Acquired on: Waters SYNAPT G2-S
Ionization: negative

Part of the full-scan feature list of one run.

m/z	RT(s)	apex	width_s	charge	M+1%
324.892	776	3.5e2	68	-	-
848.716	781	3.9e2	56	-	-
434.855	781	3.4e2	45	-	-
737.763	781	3.3e2	40	-	-
239.067	781	2.8e2	88	-	-
710.751	785	6.4e2	21	-	-
132.900	785	5.1e2	50	-	-
705.811	789	6.4e2	20	-	-
337.205	789	5.0e2	25	-	-
197.963	789	3.8e2	85	-	-
128.959	789	3.7e2	96	-	-
502.840	789	3.7e2	88	-	-
531.104	789	2.9e2	45	-	-
763.574	789	2.8e2	28	-	-
584.803	793	1.2e3	96	-	-
432.852	793	1.2e3	57	-	-
553.864	793	8.4e2	37	-	-
135.895	793	7.7e2	113	-	-
628.787	793	7.1e2	17	-	-
280.906	793	7.1e2	28	-	-
820.710	793	6.9e2	17	-	-
642.760	793	6.8e2	40	-	-
690.833	793	5.9e2	28	-	-
537.894	793	5.5e2	17	-	-
822.711	793	5.3e2	20	-	-
183.011	793	5.2e2	32	-	-
515.130	793	5.0e2	17	-	-
447.143	793	4.7e2	20	-	-
586.802	793	4.6e2	60	-	-
418.881	793	4.6e2	68	-	-
137.891	793	3.6e2	41	-	-
121.030	793	3.6e2	85	-	-
806.626	793	3.0e2	53	-	-
266.931	793	2.9e2	32	-	-
510.796	793	2.9e2	17	-	-
644.762	793	2.8e2	98	-	-
653.804	793	2.8e2	33	-	-
129.976	798	1.3e3	53	-	-
622.841	798	1.3e3	17	-	-
762.761	798	1.2e3	17	-	-
102.957	798	1.2e3	149	-	-
706.803	798	1.1e3	17	-	-
736.750	798	1.0e3	29	-	-
778.733	798	9.9e2	17	-	-
334.921	798	9.7e2	28	-	-
626.787	798	9.1e2	48	-	-
351.220	798	9.0e2	25	-	-
846.723	798	8.9e2	20	-	-
848.723	798	8.7e2	25	-	-
637.826	798	8.1e2	20	-	-
402.908	798	8.0e2	12	-	-
570.830	798	7.9e2	17	-	-
806.743	798	7.5e2	20	-	-
738.752	798	7.2e2	17	-	-
696.774	798	7.0e2	28	-	-
544.826	798	6.3e2	20	-	-
254.905	798	6.2e2	25	-	-
612.813	798	6.0e2	65	-	-
333.937	798	5.4e2	33	-	-
712.746	798	5.3e2	17	-	-
333.924	798	5.0e2	17	-	-
752.716	798	4.3e2	29	-	-
752.731	798	4.2e2	77	-	-
796.715	798	3.7e2	17	-	-
494.819	798	2.8e2	32	-	-
444.934	798	2.3e2	77	-	-
342.871	801	6.9e2	33	-	-
478.844	801	4.3e2	20	-	-
200.881	810	1.0e3	17	-	-
134.865	810	8.3e2	28	-	-
132.868	810	7.7e2	33	-	-
168.989	813	1.3e3	28	-	-
114.934	813	1.2e3	20	-	-
221.842	813	1.1e3	20	-	-
118.927	813	9.6e2	28	-	-
224.564	818	1.0e3	16	-	-
149.994	818	8.3e2	45	-	-
326.902	818	6.9e2	32	-	-
185.884	818	5.8e2	51	-	-
375.842	818	3.5e2	45	-	-
307.856	822	1.4e3	41	-	-
194.905	822	9.8e2	72	-	-
150.915	822	8.4e2	49	-	-
378.916	822	8.1e2	51	-	-
225.897	822	7.8e2	28	-	-
263.865	822	7.7e2	32	-	-
102.948	822	6.6e2	36	-	-
265.828	822	6.4e2	32	-	-
394.890	822	5.2e2	32	-	-
309.857	822	4.6e2	25	-	-
235.909	822	4.2e2	32	-	-
339.828	822	3.8e2	36	-	-
543.789	822	3.5e2	28	-	-
221.876	822	2.7e2	36	-	-
180.922	822	1.9e2	36	-	-
167.918	826	1.4e3	40	-	-
488.827	826	1.3e3	40	1	24
143.935	826	1.2e3	36	-	-
161.926	826	1.1e3	48	-	-
149.908	826	1.0e3	43	-	-
